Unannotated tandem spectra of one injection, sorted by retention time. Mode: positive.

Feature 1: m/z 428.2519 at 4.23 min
428.2518; 1.000
426.2464; 0.035
425.7453; 0.116
425.2440; 0.108
403.7303; 0.020
403.2278; 0.024
277.1104; 0.036
251.0932; 0.027
233.0816; 0.046
189.0540; 0.023
177.1213; 0.055
144.0841; 0.020
133.0927; 0.083
89.0647; 0.077

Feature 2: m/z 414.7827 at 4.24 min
391.2146; 0.044
375.2191; 0.041
221.1494; 0.063
177.1213; 0.452
144.0842; 0.093
134.0965; 0.052
133.0928; 0.901
131.0765; 0.050
124.0869; 0.081
102.0731; 0.132
89.0646; 1.000
87.0486; 0.104
80.0593; 0.081
73.0327; 0.088

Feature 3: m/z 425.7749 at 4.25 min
403.2308; 0.207
321.1406; 0.132
277.1115; 0.251
251.0940; 0.219
233.0828; 0.319
218.1105; 0.146
207.0655; 0.141
196.0970; 0.144
189.0536; 0.185
177.1216; 0.467
144.0853; 0.165
133.0934; 0.953
103.0450; 0.272
89.0651; 1.000

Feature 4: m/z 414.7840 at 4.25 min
391.2154; 0.045
221.1502; 0.094
177.1217; 0.433
144.0841; 0.100
134.0954; 0.044
133.0932; 0.951
131.0774; 0.056
124.0879; 0.084
103.0444; 0.117
102.0738; 0.128
89.0650; 1.000
87.0491; 0.135
80.0596; 0.103
73.0330; 0.089

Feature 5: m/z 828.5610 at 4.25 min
828.5618; 0.304
812.5400; 0.104
811.5310; 0.215
309.2086; 0.046
265.1784; 0.055
221.1505; 0.115
178.1251; 0.048
177.1217; 0.558
175.1059; 0.110
134.0975; 0.066
133.0934; 1.000
131.0781; 0.092
89.0651; 0.448
87.0493; 0.087

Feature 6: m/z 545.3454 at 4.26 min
542.8068; 0.154
542.3045; 0.137
243.1339; 0.130
199.1071; 0.083
195.1318; 0.087
177.1218; 0.324
155.0795; 0.109
137.0669; 0.146
133.0930; 1.000
131.0779; 0.081
113.0651; 0.130
111.0505; 0.166
89.0653; 0.784
87.0482; 0.115

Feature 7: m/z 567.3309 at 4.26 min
567.3298; 0.442
565.3249; 0.155
564.8221; 0.244
564.3205; 0.410
287.1642; 0.128
243.1354; 0.122
199.1072; 0.172
177.1220; 0.289
155.0788; 0.209
137.0671; 0.150
133.0931; 1.000
111.0507; 0.225
89.0648; 0.835
87.0492; 0.201

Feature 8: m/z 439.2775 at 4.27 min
435.2449; 0.051
221.1514; 0.105
177.1225; 0.503
166.0997; 0.054
144.0852; 0.150
134.0972; 0.065
133.0937; 1.000
131.0776; 0.063
124.0880; 0.067
102.0737; 0.087
89.0653; 0.979
87.0496; 0.078
80.0595; 0.049
73.0332; 0.065

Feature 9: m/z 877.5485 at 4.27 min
877.5483; 1.000
447.7633; 0.010
447.2609; 0.020
177.1219; 0.005
133.0935; 0.010
89.0654; 0.006

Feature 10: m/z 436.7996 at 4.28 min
435.2448; 0.052
375.2206; 0.045
221.1511; 0.094
177.1224; 0.488
144.0848; 0.123
134.0972; 0.060
133.0937; 1.000
131.0781; 0.058
124.0880; 0.086
102.0738; 0.129
89.0653; 1.000
87.0494; 0.084
80.0597; 0.063
73.0332; 0.066

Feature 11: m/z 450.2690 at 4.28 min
450.2691; 1.000
448.2637; 0.038
447.7629; 0.121
447.2604; 0.174
425.2469; 0.027
277.1119; 0.030
251.0951; 0.019
240.1255; 0.017
233.0834; 0.034
207.0663; 0.017
177.1221; 0.044
144.0852; 0.024
133.0938; 0.069
89.0653; 0.059

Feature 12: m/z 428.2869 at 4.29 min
177.1226; 0.155
134.0979; 0.041
133.0938; 0.666
131.0790; 0.031
124.0881; 0.140
102.0738; 0.246
90.0689; 0.051
89.0655; 1.000
87.0500; 0.138
80.0599; 0.146
73.0334; 0.296

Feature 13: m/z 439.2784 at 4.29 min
221.1513; 0.118
177.1225; 0.478
166.0998; 0.050
144.0854; 0.134
134.0969; 0.068
133.0939; 0.955
131.0778; 0.055
124.0882; 0.076
102.0738; 0.098
90.0690; 0.054
89.0654; 1.000
87.0494; 0.076
80.0595; 0.048
73.0333; 0.077

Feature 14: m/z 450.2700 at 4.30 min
450.2697; 1.000
448.2636; 0.025
447.7629; 0.092
447.2612; 0.137
425.2477; 0.021
277.1118; 0.025
251.0956; 0.017
240.1268; 0.015
233.0839; 0.026
221.1508; 0.012
177.1226; 0.055
144.0854; 0.027
133.0939; 0.088
89.0654; 0.076

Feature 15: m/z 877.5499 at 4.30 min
877.5490; 1.000
133.0934; 0.012
89.0654; 0.007

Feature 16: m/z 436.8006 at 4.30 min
435.2468; 0.052
221.1513; 0.068
177.1224; 0.427
144.0853; 0.106
134.0977; 0.043
133.0940; 1.000
131.0779; 0.056
124.0880; 0.116
103.0454; 0.106
102.0736; 0.111
89.0655; 0.955
87.0499; 0.108
80.0599; 0.093
73.0337; 0.104

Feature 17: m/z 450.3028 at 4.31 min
177.1233; 0.219
155.1091; 0.043
146.1029; 0.049
134.0978; 0.061
133.0945; 0.850
131.0791; 0.035
124.0887; 0.193
111.0803; 0.035
102.0743; 0.270
90.0694; 0.051
89.0658; 1.000
87.0499; 0.130
80.0601; 0.168
73.0337; 0.262

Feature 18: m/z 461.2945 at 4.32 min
221.1525; 0.121
178.1270; 0.057
177.1233; 0.540
166.1000; 0.058
144.0858; 0.201
134.0976; 0.069
133.0944; 1.000
131.0786; 0.063
124.0888; 0.081
102.0743; 0.095
89.0658; 0.881
87.0499; 0.077
80.0603; 0.053
73.0339; 0.051

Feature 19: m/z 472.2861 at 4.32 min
472.2860; 1.000
470.2805; 0.058
469.7792; 0.195
469.2773; 0.278
447.2625; 0.030
277.1139; 0.033
251.0969; 0.021
240.1272; 0.021
233.0847; 0.036
218.1126; 0.022
177.1234; 0.040
144.0859; 0.022
133.0942; 0.060
89.0657; 0.054

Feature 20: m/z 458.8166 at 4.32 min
435.2463; 0.047
221.1523; 0.106
177.1233; 0.497
166.1004; 0.050
144.0859; 0.147
134.0976; 0.055
133.0945; 1.000
131.0781; 0.055
124.0885; 0.082
102.0745; 0.102
89.0658; 0.883
87.0499; 0.076
80.0601; 0.045
73.0337; 0.055

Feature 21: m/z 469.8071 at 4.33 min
447.7657; 0.215
447.2637; 0.447
344.1948; 0.327
277.1137; 0.430
262.1421; 0.218
251.0963; 0.252
240.1270; 0.308
233.0848; 0.434
218.1127; 0.273
196.0980; 0.232
177.1232; 0.598
144.0859; 0.292
133.0945; 1.000
89.0658; 0.862

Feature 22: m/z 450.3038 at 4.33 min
177.1237; 0.159
146.1034; 0.035
134.0982; 0.050
133.0947; 0.687
124.0890; 0.135
111.0803; 0.037
102.0746; 0.238
90.0697; 0.057
89.0660; 1.000
87.0503; 0.138
80.0604; 0.169
73.0340; 0.297

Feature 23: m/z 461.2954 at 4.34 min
221.1526; 0.113
177.1237; 0.500
166.1006; 0.063
144.0862; 0.173
134.0981; 0.077
133.0947; 1.000
131.0789; 0.055
124.0886; 0.081
102.0744; 0.109
90.0695; 0.054
89.0660; 0.927
87.0501; 0.087
80.0601; 0.055
73.0338; 0.056

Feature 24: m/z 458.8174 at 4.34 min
435.2482; 0.042
221.1523; 0.101
177.1236; 0.496
166.1008; 0.054
144.0863; 0.147
134.0978; 0.051
133.0947; 1.000
131.0787; 0.060
124.0886; 0.085
102.0746; 0.108
89.0659; 0.987
87.0500; 0.090
80.0603; 0.056
73.0336; 0.064

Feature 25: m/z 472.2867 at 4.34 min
472.2870; 1.000
470.2817; 0.024
469.7804; 0.082
469.2783; 0.115
447.2640; 0.015
277.1148; 0.016
251.0961; 0.010
240.1280; 0.012
233.0850; 0.016
221.1530; 0.012
177.1237; 0.044
144.0863; 0.023
133.0947; 0.070
89.0658; 0.058

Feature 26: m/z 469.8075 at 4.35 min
447.2644; 0.147
344.1958; 0.155
277.1140; 0.141
251.0967; 0.097
240.1281; 0.093
233.0846; 0.154
221.1534; 0.112
189.0565; 0.085
177.1237; 0.529
166.1004; 0.099
144.0861; 0.260
133.0947; 1.000
103.0461; 0.122
89.0660; 0.826

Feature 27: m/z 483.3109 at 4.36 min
287.1657; 0.043
221.1530; 0.124
178.1277; 0.056
177.1240; 0.535
166.1009; 0.082
144.0865; 0.218
134.0987; 0.069
133.0950; 1.000
131.0790; 0.056
124.0892; 0.078
102.0749; 0.089
89.0662; 0.778
87.0506; 0.075
80.0604; 0.047

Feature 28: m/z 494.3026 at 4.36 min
494.3027; 1.000
492.7973; 0.010
492.2966; 0.049
491.7955; 0.124
491.2935; 0.174
469.7822; 0.011
469.2801; 0.018
277.1145; 0.016
233.0854; 0.017
218.1136; 0.011
177.1241; 0.030
144.0866; 0.019
133.0950; 0.047
89.0662; 0.040

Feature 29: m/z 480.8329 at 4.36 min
479.2784; 0.064
375.2239; 0.042
221.1533; 0.124
177.1241; 0.529
166.1008; 0.075
144.0867; 0.193
134.0985; 0.056
133.0950; 1.000
131.0792; 0.054
124.0892; 0.078
102.0748; 0.086
89.0662; 0.816
87.0503; 0.068
73.0340; 0.045

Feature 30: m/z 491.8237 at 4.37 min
469.7823; 0.199
469.2793; 0.441
277.1142; 0.406
262.1429; 0.217
251.0970; 0.242
240.1284; 0.283
233.0855; 0.395
218.1136; 0.244
196.0989; 0.225
189.0562; 0.191
177.1240; 0.624
144.0865; 0.295
133.0950; 1.000
89.0663; 0.740

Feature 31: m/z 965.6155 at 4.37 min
965.6155; 1.000
962.6649; 0.006
961.6616; 0.007
492.2973; 0.008
491.7969; 0.023
491.2944; 0.047
177.1242; 0.007
133.0951; 0.015
89.0661; 0.007

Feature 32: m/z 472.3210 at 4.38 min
177.1246; 0.204
155.1101; 0.031
146.1043; 0.036
134.0988; 0.053
133.0954; 0.783
131.0797; 0.037
124.0896; 0.193
111.0809; 0.040
102.0751; 0.275
90.0697; 0.059
89.0664; 1.000
87.0506; 0.130
80.0607; 0.169
73.0343; 0.262

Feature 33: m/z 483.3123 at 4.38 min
435.2510; 0.048
221.1539; 0.119
178.1279; 0.049
177.1245; 0.509
166.1015; 0.076
144.0870; 0.193
134.0991; 0.068
133.0954; 1.000
131.0797; 0.051
124.0896; 0.079
102.0752; 0.085
90.0699; 0.049
89.0665; 0.851
87.0507; 0.069

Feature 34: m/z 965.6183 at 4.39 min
965.6177; 1.000
962.6676; 0.005
961.6647; 0.006
491.7969; 0.007
491.2952; 0.013
177.1248; 0.007
133.0952; 0.016
89.0668; 0.007

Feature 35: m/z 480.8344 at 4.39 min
479.2798; 0.057
221.1538; 0.108
177.1246; 0.471
166.1012; 0.064
144.0870; 0.171
134.0989; 0.053
133.0954; 1.000
131.0795; 0.054
124.0898; 0.081
102.0749; 0.104
89.0665; 0.826
87.0505; 0.086
80.0606; 0.046
73.0340; 0.047

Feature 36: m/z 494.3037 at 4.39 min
494.3044; 1.000
492.2984; 0.024
491.7974; 0.063
491.2953; 0.091
469.7820; 0.006
469.2808; 0.009
277.1155; 0.009
233.0865; 0.010
221.1534; 0.010
177.1246; 0.043
166.1020; 0.011
144.0872; 0.021
133.0954; 0.068
89.0665; 0.055

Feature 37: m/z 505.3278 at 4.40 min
435.2516; 0.044
221.1543; 0.142
178.1287; 0.054
177.1250; 0.539
166.1020; 0.098
155.1102; 0.044
144.0872; 0.222
134.0993; 0.077
133.0956; 1.000
131.0800; 0.054
124.0898; 0.082
102.0752; 0.084
89.0667; 0.748
87.0510; 0.066

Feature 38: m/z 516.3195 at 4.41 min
516.3202; 1.000
514.8152; 0.011
514.3143; 0.044
513.8131; 0.118
513.3112; 0.165
491.7987; 0.009
491.2969; 0.015
277.1162; 0.013
233.0872; 0.013
177.1252; 0.030
166.1019; 0.010
144.0875; 0.019
133.0957; 0.046
89.0666; 0.033

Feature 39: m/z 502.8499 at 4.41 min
479.2808; 0.042
435.2520; 0.042
221.1544; 0.126
178.1285; 0.043
177.1251; 0.540
166.1018; 0.084
144.0873; 0.210
134.0989; 0.062
133.0957; 1.000
131.0799; 0.057
124.0897; 0.075
102.0753; 0.079
89.0666; 0.763
87.0509; 0.074

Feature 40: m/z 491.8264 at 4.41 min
177.1251; 0.280
155.1103; 0.065
146.1047; 0.072
134.0992; 0.042
133.0956; 1.000
131.0800; 0.045
124.0898; 0.269
111.0813; 0.047
102.0753; 0.344
90.0702; 0.031
89.0667; 0.977
87.0510; 0.140
80.0609; 0.172
73.0344; 0.209

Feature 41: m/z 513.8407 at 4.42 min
491.7987; 0.139
491.2965; 0.309
277.1162; 0.251
262.1445; 0.156
251.0988; 0.146
240.1296; 0.176
233.0865; 0.276
221.1546; 0.174
218.1146; 0.170
177.1249; 0.601
166.1020; 0.206
144.0874; 0.331
133.0956; 1.000
89.0666; 0.701

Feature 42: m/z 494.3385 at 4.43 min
177.1255; 0.150
146.1043; 0.035
134.0997; 0.055
133.0961; 0.727
131.0806; 0.035
124.0902; 0.158
111.0815; 0.045
102.0755; 0.290
90.0706; 0.055
89.0670; 1.000
87.0512; 0.152
80.0612; 0.161
73.0346; 0.265

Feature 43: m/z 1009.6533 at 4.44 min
1009.6527; 1.000
1006.7018; 0.006
1005.7005; 0.009
513.8152; 0.006
513.3138; 0.010
177.1258; 0.008
133.0959; 0.019
89.0669; 0.008

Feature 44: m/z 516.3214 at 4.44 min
516.3217; 1.000
514.3156; 0.026
513.8148; 0.061
513.3126; 0.093
233.0877; 0.010
221.1550; 0.011
177.1256; 0.052
166.1027; 0.009
144.0879; 0.019
134.0998; 0.009
133.0961; 0.124
124.0902; 0.018
102.0756; 0.019
89.0671; 0.082

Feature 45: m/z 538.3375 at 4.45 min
538.3378; 1.000
536.8329; 0.013
536.3314; 0.050
535.8308; 0.124
535.3290; 0.174
513.3137; 0.012
277.1174; 0.011
240.1312; 0.008
233.0878; 0.010
177.1260; 0.027
166.1031; 0.011
144.0881; 0.020
133.0964; 0.047
89.0672; 0.032

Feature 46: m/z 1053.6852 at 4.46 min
1053.6852; 1.000
1050.7339; 0.008
1049.7323; 0.011
536.3324; 0.010
535.8311; 0.028
535.3293; 0.052
177.1257; 0.010
133.0965; 0.019
89.0673; 0.008

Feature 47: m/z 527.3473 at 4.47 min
479.2851; 0.041
221.1561; 0.131
178.1297; 0.053
177.1265; 0.533
166.1033; 0.108
144.0886; 0.240
134.1004; 0.071
133.0967; 1.000
131.0807; 0.058
124.0907; 0.077
102.0761; 0.082
90.0711; 0.043
89.0674; 0.783
87.0516; 0.069

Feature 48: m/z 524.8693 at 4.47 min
523.3149; 0.063
221.1563; 0.126
177.1265; 0.531
166.1035; 0.077
155.1117; 0.042
144.0886; 0.211
134.1005; 0.063
133.0967; 1.000
131.0809; 0.061
124.0908; 0.092
102.0762; 0.102
89.0674; 0.770
87.0516; 0.073
80.0615; 0.041

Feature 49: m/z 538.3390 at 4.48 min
538.3395; 1.000
536.8345; 0.006
536.3337; 0.023
535.8326; 0.059
535.3309; 0.081
221.1563; 0.010
177.1266; 0.045
166.1035; 0.011
144.0885; 0.020
134.1003; 0.007
133.0968; 0.094
124.0908; 0.013
102.0761; 0.011
89.0674; 0.060

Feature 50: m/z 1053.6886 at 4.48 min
1053.6876; 1.000
1050.7371; 0.008
1049.7336; 0.010
535.3320; 0.010
177.1274; 0.009
133.0967; 0.020
89.0673; 0.009

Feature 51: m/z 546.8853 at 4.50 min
221.1567; 0.141
188.1188; 0.039
178.1299; 0.039
177.1268; 0.539
166.1037; 0.112
155.1121; 0.046
144.0889; 0.252
134.1004; 0.061
133.0970; 1.000
131.0813; 0.052
124.0910; 0.075
102.0762; 0.077
89.0676; 0.663
87.0519; 0.064

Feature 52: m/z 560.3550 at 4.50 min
560.3552; 1.000
558.8499; 0.010
558.3488; 0.040
557.8480; 0.085
557.3463; 0.129
535.3328; 0.009
277.1190; 0.008
233.0891; 0.007
221.1563; 0.008
177.1266; 0.027
166.1037; 0.011
144.0887; 0.019
133.0969; 0.043
89.0675; 0.030

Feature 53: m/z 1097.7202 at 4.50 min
1097.7196; 1.000
1094.7708; 0.009
1093.7677; 0.011
558.3492; 0.010
557.8483; 0.026
557.3468; 0.046
177.1267; 0.009
133.0971; 0.018
89.0675; 0.009

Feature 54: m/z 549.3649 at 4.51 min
221.1573; 0.141
188.1193; 0.042
178.1306; 0.054
177.1273; 0.538
166.1043; 0.121
155.1124; 0.043
144.0893; 0.261
134.1011; 0.070
133.0974; 1.000
131.0815; 0.052
124.0913; 0.075
102.0767; 0.080
89.0678; 0.740
87.0520; 0.073

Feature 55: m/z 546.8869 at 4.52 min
221.1573; 0.124
177.1273; 0.519
175.1117; 0.046
166.1042; 0.106
155.1121; 0.051
144.0892; 0.243
134.1005; 0.056
133.0974; 1.000
131.0817; 0.057
124.0913; 0.092
102.0766; 0.096
89.0678; 0.750
87.0520; 0.079
80.0616; 0.042

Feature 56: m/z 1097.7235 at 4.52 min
1097.7220; 1.000
1094.7716; 0.008
1093.7697; 0.009
579.8656; 0.005
579.3644; 0.009
557.8510; 0.006
557.3493; 0.013
177.1272; 0.011
133.0971; 0.020
89.0681; 0.011

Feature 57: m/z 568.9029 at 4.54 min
567.3478; 0.061
221.1578; 0.139
178.1314; 0.043
177.1276; 0.551
166.1045; 0.122
155.1126; 0.053
144.0895; 0.251
134.1013; 0.061
133.0976; 1.000
131.0820; 0.058
124.0915; 0.084
102.0767; 0.081
89.0680; 0.654
87.0522; 0.066

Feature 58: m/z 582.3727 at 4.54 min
582.3732; 1.000
580.8682; 0.009
580.3669; 0.031
579.8654; 0.066
579.3641; 0.101
221.1580; 0.008
188.1195; 0.006
177.1276; 0.026
166.1044; 0.012
144.0895; 0.021
133.0976; 0.041
89.0680; 0.027

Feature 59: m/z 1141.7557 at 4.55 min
1141.7548; 1.000
1138.8052; 0.010
1137.8018; 0.011
580.3696; 0.008
579.8667; 0.019
579.3645; 0.035
177.1279; 0.009
133.0977; 0.021
89.0680; 0.009

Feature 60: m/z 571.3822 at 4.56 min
221.1585; 0.143
188.1196; 0.049
178.1319; 0.047
177.1280; 0.516
166.1048; 0.142
155.1133; 0.043
144.0900; 0.273
134.1013; 0.072
133.0981; 1.000
131.0818; 0.055
124.0919; 0.078
102.0770; 0.078
89.0682; 0.687
87.0523; 0.074

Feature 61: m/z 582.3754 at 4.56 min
582.3745; 1.000
579.8666; 0.063
579.3649; 0.095
177.1281; 0.246
155.1131; 0.082
146.1071; 0.067
134.1015; 0.047
133.0980; 0.698
124.0920; 0.165
102.0770; 0.157
89.0682; 0.414
87.0524; 0.062
80.0623; 0.066
73.0358; 0.056

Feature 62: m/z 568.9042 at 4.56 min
221.1582; 0.113
177.1282; 0.520
166.1050; 0.098
155.1128; 0.051
144.0897; 0.219
134.1018; 0.051
133.0981; 1.000
131.0824; 0.061
124.0921; 0.100
103.0487; 0.062
102.0769; 0.102
89.0681; 0.668
87.0526; 0.079
80.0624; 0.044

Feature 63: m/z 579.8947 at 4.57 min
221.1583; 0.043
177.1280; 0.316
155.1131; 0.107
146.1069; 0.092
134.1017; 0.044
133.0980; 1.000
131.0824; 0.054
124.0919; 0.252
111.0831; 0.038
102.0770; 0.279
89.0682; 0.724
87.0525; 0.115
80.0623; 0.120
73.0357; 0.109

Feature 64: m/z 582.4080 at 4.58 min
177.1287; 0.300
155.1136; 0.095
146.1075; 0.086
134.1022; 0.068
133.0986; 1.000
131.0827; 0.056
124.0924; 0.267
111.0833; 0.039
102.0774; 0.285
90.0720; 0.043
89.0685; 0.816
87.0527; 0.134
80.0626; 0.143
73.0361; 0.144

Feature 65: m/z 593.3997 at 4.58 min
343.1980; 0.089
221.1590; 0.157
188.1204; 0.063
178.1321; 0.054
177.1288; 0.562
166.1055; 0.159
144.0904; 0.292
134.1019; 0.076
133.0985; 1.000
131.0826; 0.054
124.0924; 0.072
102.0773; 0.071
89.0686; 0.646
87.0528; 0.067

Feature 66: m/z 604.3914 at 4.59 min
604.3919; 1.000
602.8880; 0.007
602.3856; 0.022
601.8845; 0.045
601.3825; 0.078
221.1590; 0.010
188.1207; 0.007
177.1288; 0.033
166.1056; 0.014
144.0903; 0.022
133.0985; 0.058
89.0685; 0.037

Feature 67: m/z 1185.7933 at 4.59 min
1185.7915; 1.000
1182.8467; 0.009
1181.8380; 0.010
601.8851; 0.010
601.3837; 0.015
177.1288; 0.011
133.0987; 0.024
89.0686; 0.009

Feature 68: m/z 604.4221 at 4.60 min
601.8857; 0.059
601.3842; 0.087
177.1289; 0.354
155.1139; 0.121
146.1077; 0.098
134.1022; 0.065
133.0987; 1.000
131.0827; 0.059
124.0926; 0.245
102.0776; 0.244
89.0686; 0.655
87.0530; 0.108
80.0628; 0.097
73.0362; 0.093

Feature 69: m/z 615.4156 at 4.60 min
221.1594; 0.162
188.1209; 0.077
178.1324; 0.051
177.1290; 0.549
166.1060; 0.171
155.1137; 0.055
144.0907; 0.320
134.1022; 0.073
133.0987; 1.000
131.0828; 0.058
124.0927; 0.075
102.0776; 0.073
89.0687; 0.589
87.0528; 0.061

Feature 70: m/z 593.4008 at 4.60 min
591.3733; 0.160
467.2846; 0.068
466.2785; 0.088
344.2017; 0.222
343.1981; 1.000
221.1594; 0.089
177.1289; 0.312
166.1051; 0.080
144.0908; 0.177
133.0987; 0.577
124.0924; 0.049
102.0776; 0.055
89.0687; 0.388
87.0530; 0.048

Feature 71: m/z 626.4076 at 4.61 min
626.4081; 1.000
624.9030; 0.010
624.4019; 0.029
623.9005; 0.063
623.3990; 0.099
221.1591; 0.009
188.1208; 0.008
177.1288; 0.027
166.1057; 0.018
144.0907; 0.024
133.0987; 0.044
89.0688; 0.031

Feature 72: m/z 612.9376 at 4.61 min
611.3832; 0.076
221.1597; 0.150
188.1210; 0.063
177.1292; 0.558
166.1060; 0.151
155.1140; 0.069
144.0908; 0.281
134.1025; 0.062
133.0988; 1.000
131.0828; 0.056
124.0927; 0.085
102.0775; 0.083
89.0687; 0.620
87.0529; 0.070

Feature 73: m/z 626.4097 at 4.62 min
626.4092; 1.000
624.4027; 0.022
623.9024; 0.048
623.4006; 0.079
221.1596; 0.019
177.1293; 0.084
166.1063; 0.017
155.1141; 0.022
146.1081; 0.016
144.0909; 0.024
133.0990; 0.189
124.0928; 0.036
102.0778; 0.032
89.0689; 0.097

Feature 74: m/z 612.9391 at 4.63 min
611.3859; 0.054
221.1601; 0.144
188.1218; 0.060
177.1295; 0.540
166.1064; 0.118
155.1142; 0.075
144.0909; 0.238
134.1022; 0.058
133.0990; 1.000
131.0830; 0.058
124.0929; 0.093
102.0780; 0.092
89.0688; 0.660
87.0531; 0.070

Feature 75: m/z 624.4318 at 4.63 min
622.0893; 0.110
221.1598; 0.062
177.1293; 0.386
155.1141; 0.139
146.1080; 0.106
134.1027; 0.057
133.0990; 1.000
131.0831; 0.055
124.0929; 0.245
102.0779; 0.238
89.0688; 0.592
87.0532; 0.100
80.0629; 0.085
73.0363; 0.080

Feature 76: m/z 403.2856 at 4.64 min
233.0924; 0.060
196.1040; 0.043
189.0602; 0.044
177.1300; 0.151
152.0741; 0.048
133.0988; 0.747
124.0929; 0.138
102.0775; 0.218
90.0722; 0.039
89.0688; 1.000
87.0533; 0.153
80.0627; 0.197
73.0364; 0.493
58.0505; 0.047

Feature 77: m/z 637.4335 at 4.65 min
221.1605; 0.171
188.1219; 0.081
178.1335; 0.050
177.1297; 0.545
166.1067; 0.190
155.1145; 0.059
144.0912; 0.313
134.1027; 0.066
133.0992; 1.000
131.0837; 0.061
124.0932; 0.074
102.0780; 0.069
89.0690; 0.639
87.0532; 0.079

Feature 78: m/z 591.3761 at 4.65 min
591.3760; 0.223
467.2866; 0.083
466.2802; 0.088
345.2058; 0.036
344.2029; 0.303
343.1998; 1.000

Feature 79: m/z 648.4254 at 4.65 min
648.4259; 1.000
646.4197; 0.020
645.9182; 0.042
645.4169; 0.071
221.1605; 0.013
188.1217; 0.010
177.1297; 0.051
166.1067; 0.018
155.1143; 0.010
144.0911; 0.025
133.0992; 0.096
124.0932; 0.012
102.0780; 0.010
89.0690; 0.054

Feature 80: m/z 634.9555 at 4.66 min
633.4017; 0.048
221.1601; 0.155
188.1216; 0.064
177.1298; 0.546
166.1065; 0.146
155.1144; 0.073
144.0913; 0.258
134.1029; 0.067
133.0993; 1.000
131.0835; 0.063
124.0934; 0.088
102.0778; 0.081
89.0690; 0.660
87.0533; 0.083

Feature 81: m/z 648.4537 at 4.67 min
645.4145; 0.080
221.1594; 0.062
177.1293; 0.379
155.1140; 0.135
146.1078; 0.106
134.1021; 0.067
133.0988; 1.000
131.0831; 0.058
124.0928; 0.248
102.0777; 0.235
89.0688; 0.630
87.0529; 0.119
80.0628; 0.094
73.0361; 0.085

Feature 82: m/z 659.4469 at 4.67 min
221.1595; 0.173
188.1213; 0.099
178.1326; 0.060
177.1292; 0.573
166.1059; 0.201
155.1142; 0.068
144.0908; 0.336
134.1023; 0.065
133.0989; 1.000
131.0832; 0.062
124.0928; 0.078
102.0778; 0.072
89.0688; 0.584
87.0530; 0.073

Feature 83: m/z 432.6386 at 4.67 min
177.1292; 0.243
146.1076; 0.055
134.1026; 0.064
133.0988; 0.863
131.0828; 0.045
124.0928; 0.216
115.0865; 0.033
111.0835; 0.048
102.0778; 0.292
90.0723; 0.054
89.0687; 1.000
87.0531; 0.162
80.0628; 0.210
73.0362; 0.427

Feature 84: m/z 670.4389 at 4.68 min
670.4393; 1.000
668.9343; 0.008
668.4333; 0.021
667.9320; 0.045
667.4297; 0.072
221.1598; 0.009
188.1209; 0.011
177.1293; 0.031
166.1060; 0.022
144.0908; 0.028
133.0988; 0.050
89.0688; 0.030

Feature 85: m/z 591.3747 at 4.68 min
591.3739; 0.188
467.2851; 0.064
466.2783; 0.071
344.2020; 0.229
343.1985; 1.000

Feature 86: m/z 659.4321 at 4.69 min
221.1545; 0.152
188.1172; 0.086
178.1287; 0.050
177.1253; 0.550
166.1024; 0.179
155.1104; 0.055
144.0875; 0.310
134.0996; 0.067
133.0957; 1.000
131.0799; 0.062
124.0900; 0.070
102.0751; 0.076
89.0667; 0.678
87.0509; 0.089

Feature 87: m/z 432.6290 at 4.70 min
177.1247; 0.209
155.1106; 0.033
152.0702; 0.031
134.0999; 0.059
133.0956; 0.808
124.0901; 0.195
111.0810; 0.031
102.0752; 0.275
90.0689; 0.040
89.0666; 1.000
87.0511; 0.154
80.0608; 0.212
73.0344; 0.380

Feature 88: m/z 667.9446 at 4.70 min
221.1546; 0.068
177.1252; 0.387
175.1094; 0.046
155.1105; 0.131
146.1044; 0.116
134.0988; 0.050
133.0958; 1.000
131.0799; 0.061
124.0899; 0.236
102.0753; 0.230
89.0667; 0.580
87.0508; 0.108
80.0610; 0.085
73.0344; 0.068

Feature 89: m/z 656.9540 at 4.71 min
655.3970; 0.081
221.1550; 0.179
188.1164; 0.088
177.1252; 0.536
166.1019; 0.198
155.1098; 0.070
144.0874; 0.297
134.0988; 0.068
133.0958; 1.000
131.0799; 0.054
124.0900; 0.102
102.0752; 0.086
89.0668; 0.682
87.0505; 0.070

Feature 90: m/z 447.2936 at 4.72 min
177.1205; 0.232
155.1062; 0.033
146.1008; 0.050
134.0960; 0.055
133.0922; 0.791
131.0761; 0.044
124.0866; 0.208
111.0783; 0.039
102.0728; 0.285
90.0676; 0.056
89.0643; 1.000
87.0488; 0.158
80.0588; 0.198
73.0325; 0.427

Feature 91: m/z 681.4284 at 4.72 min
221.1485; 0.159
188.1120; 0.091
178.1243; 0.052
177.1206; 0.545
166.0978; 0.186
155.1064; 0.055
144.0837; 0.306
134.0959; 0.069
133.0923; 1.000
131.0763; 0.058
124.0865; 0.074
102.0725; 0.063
89.0644; 0.564
87.0487; 0.080

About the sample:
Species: Homo sapiens
MS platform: maXis
Study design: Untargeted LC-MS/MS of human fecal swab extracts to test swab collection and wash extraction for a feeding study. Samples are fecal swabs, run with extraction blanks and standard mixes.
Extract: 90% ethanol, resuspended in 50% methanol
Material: feces (swab extract)
Method: C18 RP-UHPLC, positive ESI, Bruker maXis Impact HD
Study: feeding study
